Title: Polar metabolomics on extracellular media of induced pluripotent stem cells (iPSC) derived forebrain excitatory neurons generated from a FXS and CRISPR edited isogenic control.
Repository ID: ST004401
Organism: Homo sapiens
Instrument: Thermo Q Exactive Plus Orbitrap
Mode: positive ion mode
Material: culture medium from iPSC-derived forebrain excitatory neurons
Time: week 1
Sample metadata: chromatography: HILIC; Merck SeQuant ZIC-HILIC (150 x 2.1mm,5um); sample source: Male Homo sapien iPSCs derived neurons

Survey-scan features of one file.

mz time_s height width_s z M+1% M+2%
242.175 745 3.0e4 41 - - -
326.280 745 2.9e4 30 - - -
81.070 745 2.7e4 26 - - -
159.100 745 2.6e4 42 - - -
174.112 748 2.2e4 17 - - -
154.053 748 1.9e4 10 - - -
162.091 750 1.8e4 19 - - -
227.102 751 2.6e4 17 - - -
211.200 751 2.6e4 49 - - -
234.133 753 2.5e5 20 - - -
198.112 753 1.8e5 30 - - -
100.025 753 3.4e4 109 - - -
126.103 753 2.8e4 68 - - -
187.108 753 2.8e4 105 - - -
140.071 753 2.3e4 48 - - -
158.137 753 2.1e4 19 - - -
273.142 754 9.5e4 19 - - -
118.093 754 3.9e4 36 - - -
183.169 754 3.1e4 46 - - -
213.123 754 2.8e4 22 - - -
283.043 754 2.7e4 10 - - -
130.097 754 2.2e4 12 - - -
340.267 754 2.2e4 17 - - -
156.981 755 2.9e4 19 - - -
199.015 755 2.5e4 13 - - -
181.097 755 2.4e4 35 - - -
209.075 757 1.9e5 33 - - -
215.139 757 1.9e5 19 - - -
225.052 757 9.9e4 33 - - -
252.157 757 6.8e4 13 - - -
284.077 757 4.6e4 30 - - -
291.024 757 3.2e4 12 - - -
199.116 757 2.2e4 7 - - -
203.223 758 1.2e5 171 - - -
130.081 758 6.7e4 10 - - -
289.041 758 5.0e4 32 - - -
267.059 758 4.9e4 35 - - -
235.137 758 4.2e4 14 - - -
582.273 758 3.9e4 16 - - -
85.065 758 2.7e4 7 - - -
101.108 760 1.0e5 27 - - -
251.135 760 9.5e4 27 - - -
195.088 760 6.0e4 29 - - -
365.105 760 5.4e4 22 - - -
216.066 760 5.3e4 26 - - -
215.094 760 4.8e4 43 - - -
216.123 760 4.6e4 30 - - -
413.213 760 3.7e4 13 - - -
241.180 760 3.6e4 88 - - -
340.190 760 3.2e4 13 - - -
194.137 760 3.1e4 16 - - -
156.080 760 2.9e4 19 - - -
162.097 760 2.9e4 26 - - -
398.265 760 2.8e4 13 - - -
84.056 760 2.8e4 12 - - -
360.206 760 2.3e4 16 - - -
194.129 760 2.2e4 12 - - -
198.124 760 2.1e4 23 - - -
149.071 760 1.9e4 9 - - -
131.086 761 4.1e5 10 1 15 -
315.188 761 2.4e5 17 - - -
210.109 761 1.9e5 26 - - -
112.076 761 1.4e5 23 - - -
359.164 761 1.2e5 20 - - -
214.099 761 1.2e5 27 - - -
353.147 761 8.7e4 19 - - -
212.087 761 6.7e4 19 - - -
413.164 761 5.7e4 19 - - -
283.036 761 3.9e4 26 - - -
257.148 761 3.9e4 29 - - -
168.102 761 3.9e4 167 - - -
166.123 761 3.7e4 88 - - -
252.049 761 3.7e4 23 - - -
499.253 761 3.6e4 13 - - -
317.185 761 3.1e4 12 - - -
457.128 761 3.0e4 17 - - -
399.156 761 2.9e4 16 - - -
185.069 761 2.6e4 9 - - -
143.011 761 2.6e4 61 - - -
169.095 763 4.1e5 19 - - -
153.133 763 3.0e5 19 - - -
136.106 763 2.0e5 19 - - -
226.086 763 1.9e5 26 - - -
89.098 763 1.2e5 16 - - -
265.139 763 9.5e4 29 - - -
349.138 763 4.2e4 10 - - -
244.059 763 3.9e4 14 - - -
429.142 763 3.6e4 16 - - -
368.221 763 2.8e4 13 - - -
107.071 763 2.8e4 48 - - -
331.165 764 1.4e5 19 - - -
212.106 764 1.1e5 29 - - -
423.182 764 7.6e4 23 - - -
82.066 764 6.7e4 30 - - -
212.104 764 6.7e4 56 - - -
477.270 764 5.3e4 14 - - -
140.997 764 3.4e4 14 - - -
451.124 764 3.1e4 14 - - -
364.221 764 3.1e4 12 - - -
289.053 764 3.1e4 23 - - -
600.283 764 2.6e4 19 - - -
250.051 766 4.0e5 26 1 11 -
337.169 766 1.6e5 19 1 24 -
148.110 766 1.4e5 17 - - -
147.107 766 1.1e5 17 - - -
267.113 766 8.0e4 27 - - -
311.035 766 7.0e4 17 - - -
147.105 766 5.2e4 17 - - -
435.146 766 5.2e4 20 - - -
521.235 766 5.1e4 16 - - -
244.097 766 5.0e4 36 - - -
147.096 766 4.2e4 10 - - -
74.091 766 3.6e4 22 - - -
483.275 766 2.5e4 13 - - -
74.103 766 2.5e4 19 - - -
118.100 766 2.5e4 12 - - -
116.002 766 2.2e4 10 - - -
120.081 767 3.7e5 87 - - -
236.073 767 5.2e4 23 - - -
505.257 767 5.0e4 17 - - -
228.119 767 4.2e4 27 - - -
316.190 767 4.1e4 22 - - -
402.164 767 3.5e4 16 - - -
147.131 767 3.4e4 13 - - -
283.165 767 2.4e4 17 - - -
172.146 767 2.1e4 10 - - -
147.108 768 8.6e4 13 - - -
212.085 768 8.6e4 26 - - -
377.162 768 4.8e4 22 - - -
148.119 768 4.2e4 17 - - -
132.093 768 2.9e4 12 - - -
324.217 768 2.7e4 14 - - -
146.983 768 2.5e4 22 - - -
238.180 768 2.5e4 19 - - -
228.196 768 2.4e4 10 - - -
147.055 770 4.1e4 22 - - -
107.049 770 3.5e4 41 - - -
283.043 770 2.9e4 20 - - -
305.018 770 2.7e4 9 - - -
157.074 770 2.7e4 30 - - -
171.117 770 2.5e4 36 - - -
123.081 770 2.0e4 7 - - -
95.061 771 4.9e5 27 - - -
120.081 771 3.6e5 35 - - -
124.112 771 3.8e4 27 - - -
393.139 771 3.5e4 22 - - -
265.044 771 3.2e4 17 - - -
227.102 771 2.4e4 16 - - -
300.195 771 2.4e4 10 - - -
231.069 773 1.0e5 39 - - -
211.072 773 3.8e4 14 - - -
112.112 773 3.8e4 40 - - -
445.165 773 3.7e4 25 - - -
105.074 773 2.9e4 38 - - -
249.067 774 7.7e4 38 - - -
266.079 774 5.6e4 35 - - -
199.015 774 3.1e4 13 - - -
149.071 774 2.8e4 13 - - -
140.071 774 2.3e4 9 - - -
128.071 776 5.0e5 22 - - -
83.061 776 2.6e5 9 - - -
429.279 776 3.0e4 9 - - -
291.024 776 2.7e4 14 - - -
111.056 777 2.4e5 12 - - -
118.092 777 3.2e4 14 - - -
135.076 777 2.7e4 25 - - -
179.118 777 2.6e4 13 - - -
116.062 779 4.0e4 70 - - -
142.052 779 3.1e4 16 - - -
107.071 779 3.1e4 16 - - -
195.138 779 1.7e4 10 - - -
140.068 780 6.7e4 100 - - -
280.162 780 3.4e4 26 - - -
200.201 781 2.5e4 19 - - -
226.936 783 1.9e4 10 - - -
174.112 783 1.7e4 14 - - -
104.107 784 5.2e5 38 - - -
128.954 784 2.9e5 32 - - -
326.280 784 2.4e4 16 - - -
234.149 784 2.1e4 22 - - -
129.074 786 4.1e4 36 - - -
117.139 786 3.6e4 20 - - -
126.103 786 2.4e4 19 - - -
123.058 786 2.3e4 7 - - -
223.955 787 2.7e4 14 - - -
275.091 787 2.5e4 9 - - -
198.123 787 2.3e4 10 - - -
70.066 789 3.5e5 7 - - -
124.041 790 1.5e5 25 - - -
276.074 790 6.0e4 33 - - -
393.182 790 3.3e4 14 - - -
186.148 790 2.6e4 10 - - -
165.071 790 2.5e4 22 - - -
175.111 792 3.9e5 17 - - -
96.081 792 2.7e5 290 - - -
175.125 792 2.7e5 23 - - -
175.108 792 1.3e5 19 - - -
175.044 792 5.8e4 23 - - -
213.075 792 3.8e4 23 - - -
140.070 792 2.9e4 25 - - -
181.134 792 2.8e4 25 - - -
70.066 793 3.7e5 12 - - -
387.210 793 2.1e5 23 - - -
371.212 793 1.7e5 14 - - -
254.092 793 1.7e5 25 - - -
179.090 793 1.3e5 20 - - -
237.081 793 1.3e5 30 - - -
388.202 793 8.8e4 16 - - -
114.103 793 8.3e4 23 - - -
408.188 793 3.9e4 17 - - -
211.200 793 3.5e4 42 - - -
312.083 793 3.0e4 12 - - -
182.136 793 3.0e4 20 - - -
275.040 793 2.9e4 13 - - -
197.106 793 2.7e4 10 - - -
333.024 793 2.2e4 20 - - -
74.061 794 2.3e5 103 - - -
238.115 794 2.1e5 27 - - -
349.230 794 1.8e5 17 1 15 -
180.136 794 6.4e4 20 - - -
180.074 794 5.4e4 22 - - -
317.060 794 5.2e4 30 - - -
371.200 794 4.9e4 16 - - -
259.063 794 3.6e4 19 - - -
325.047 794 3.1e4 16 - - -
239.078 794 2.8e4 6 - - -
103.956 796 7.6e4 98 - - -
393.194 796 6.4e4 13 - - -
392.227 796 4.5e4 27 - - -
127.123 796 4.2e4 61 - - -
253.058 796 3.8e4 26 - - -
415.176 796 3.6e4 12 - - -
185.128 796 3.0e4 12 - - -
253.096 796 2.7e4 13 - - -
219.083 797 3.9e5 26 1 8 -
175.192 797 5.0e4 26 - - -
240.112 797 4.3e4 14 - - -
317.047 797 4.0e4 27 - - -
388.213 797 3.1e4 26 - - -
167.093 797 2.9e4 17 - - -
296.105 797 1.9e4 13 - - -
114.092 799 4.9e5 16 - - -
175.112 799 3.8e5 23 - - -
137.071 799 1.8e5 10 - - -
157.108 799 1.3e5 27 - - -
118.082 799 7.8e4 68 - - -
175.131 799 6.7e4 32 - - -
368.196 799 6.1e4 20 - - -
259.075 799 5.4e4 26 - - -
277.073 799 5.4e4 27 - - -
209.128 799 4.3e4 38 - - -
95.061 800 4.4e5 36 - - -
175.113 800 3.6e5 13 - - -
175.143 800 1.3e5 13 - - -
292.198 800 8.3e4 30 - - -
233.915 800 7.4e4 53 - - -
220.112 800 5.7e4 22 - - -
74.091 800 4.5e4 39 - - -
409.159 800 4.3e4 12 - - -
241.065 800 4.0e4 29 - - -
212.087 800 3.8e4 16 - - -
286.237 800 3.2e4 133 - - -
311.049 800 2.9e4 20 - - -
203.184 800 2.8e4 78 - - -
145.986 802 9.9e4 93 - - -
131.129 802 5.7e4 19 - - -
235.048 802 3.6e4 26 - - -
326.280 802 2.5e4 12 - - -
295.065 802 2.1e4 12 - - -
200.165 802 2.1e4 13 - - -
127.087 803 2.0e5 62 - - -
159.096 803 4.6e4 23 - - -
141.051 805 1.9e5 52 - - -
179.154 805 8.5e4 58 - - -
111.044 805 3.2e4 43 - - -
113.060 805 2.7e4 10 - - -
182.081 805 2.3e4 14 - - -
71.069 806 3.7e4 145 - - -
373.322 807 2.4e4 32 - - -
146.983 807 2.3e4 6 - - -
147.055 807 2.1e4 10 - - -
118.075 809 3.3e4 22 - - -
156.150 809 3.1e4 64 - - -
167.107 809 2.7e4 19 - - -
150.091 812 3.5e4 29 - - -
172.146 812 2.5e4 26 - - -
240.170 812 2.4e4 17 - - -
229.166 813 6.5e4 45 - - -
106.051 813 2.9e4 59 - - -
181.097 813 2.5e4 32 - - -
137.107 813 2.4e4 25 - - -
117.139 813 2.2e4 13 - - -
247.176 815 4.2e4 33 - - -
107.049 815 2.7e4 36 - - -
134.060 815 2.4e4 10 - - -
153.066 815 1.7e4 13 - - -
149.082 816 3.4e4 19 - - -
283.165 816 3.3e4 14 - - -
242.175 816 3.2e4 70 - - -
189.123 816 2.8e4 59 - - -
184.133 816 1.8e4 7 - - -
75.103 818 3.5e4 96 - - -
186.149 818 3.4e4 142 - - -
185.128 818 3.0e4 13 - - -
165.071 818 2.9e4 62 - - -
167.093 818 2.1e4 25 - - -
116.082 818 2.1e4 17 - - -
74.061 819 2.5e5 10 - - -
115.123 819 2.5e5 242 - - -
102.128 819 2.1e5 298 - - -
223.954 819 5.6e4 75 - - -
235.913 819 5.5e4 81 - - -
105.954 819 2.8e4 64 - - -
241.180 819 2.6e4 28 - - -
119.061 819 2.4e4 10 - - -
126.103 819 2.2e4 9 - - -
119.093 819 2.0e4 20 - - -
104.107 820 3.3e5 60 - - -
268.893 820 3.9e4 75 - - -
149.071 820 3.0e4 28 - - -
148.087 820 2.5e4 22 - - -
212.986 820 2.4e4 17 - - -
244.902 820 2.3e4 12 - - -
145.979 820 1.9e4 13 - - -
95.061 822 4.4e5 13 - - -
130.098 822 3.0e5 16 - - -
211.200 822 3.6e4 122 - - -
198.906 822 2.8e4 19 - - -
238.898 822 2.6e4 70 - - -
220.925 823 3.3e4 91 - - -
223.119 823 2.2e4 16 - - -
143.011 823 1.9e4 17 - - -
182.085 825 4.4e4 6 - - -
120.091 825 3.9e4 22 - - -
135.076 825 2.7e4 54 - - -
187.108 825 2.6e4 13 - - -
291.640 825 2.5e4 13 - - -
188.941 825 2.4e4 23 - - -
257.930 825 2.4e4 23 - - -
160.133 826 2.8e4 57 - - -
219.989 826 2.4e4 23 - - -
168.946 826 2.1e4 13 - - -
142.098 826 1.7e4 13 - - -
291.068 828 2.5e4 57 - - -
234.149 828 2.4e4 28 - - -
155.107 828 2.3e4 13 - - -
97.085 828 1.8e4 30 - - -
138.103 831 2.6e4 20 - - -
154.098 831 2.6e4 81 - - -
195.113 831 2.3e4 28 - - -
94.046 832 3.2e4 29 - - -
170.925 832 2.1e4 22 - - -
186.912 834 3.4e4 107 - - -
234.918 834 3.2e4 65 - - -
84.056 834 2.7e4 62 - - -
203.184 834 2.3e4 15 - - -
110.097 834 2.1e4 13 - - -
131.090 834 2.1e4 17 - - -
83.050 834 2.1e4 22 - - -
212.164 834 2.0e4 15 - - -
162.076 834 1.8e4 10 - - -
104.071 835 3.7e5 145 - - -
222.920 835 4.7e4 73 - - -
149.013 835 2.9e4 39 - - -
117.960 835 2.6e4 20 - - -
95.061 836 4.1e5 16 - - -
70.066 836 3.2e5 15 - - -
275.091 836 3.1e4 106 - - -
167.107 836 2.4e4 28 - - -
239.932 838 3.9e4 128 - - -
185.128 838 2.8e4 10 - - -
126.103 838 2.6e4 17 - - -
178.086 838 1.9e4 15 - - -
140.069 839 2.6e4 23 - - -
85.051 839 2.5e4 32 - - -
212.986 839 2.3e4 13 - - -
87.045 839 2.2e4 19 - - -
74.104 841 4.9e4 20 - - -
118.099 841 2.9e4 26 - - -
137.107 841 2.8e4 7 - - -
146.154 841 2.7e4 26 - - -
149.071 841 2.4e4 25 - - -
175.144 842 2.3e4 9 - - -
235.080 842 2.2e4 29 - - -
235.180 842 2.0e4 20 - - -
124.004 842 1.6e4 13 - - -
147.065 844 2.6e4 26 - - -
221.017 844 2.1e4 28 - - -
168.946 845 3.4e4 29 - - -
121.076 845 2.3e4 54 - - -
100.112 847 4.5e5 194 - - -
274.057 847 2.4e4 73 - - -
126.128 847 2.0e4 10 - - -
222.149 847 1.8e4 17 - - -
95.061 848 4.3e5 12 - - -
88.079 848 3.3e4 19 - - -
158.137 848 2.7e4 46 - - -
257.930 848 2.7e4 12 - - -
206.025 848 2.2e4 13 - - -
150.058 848 1.8e4 6 - - -
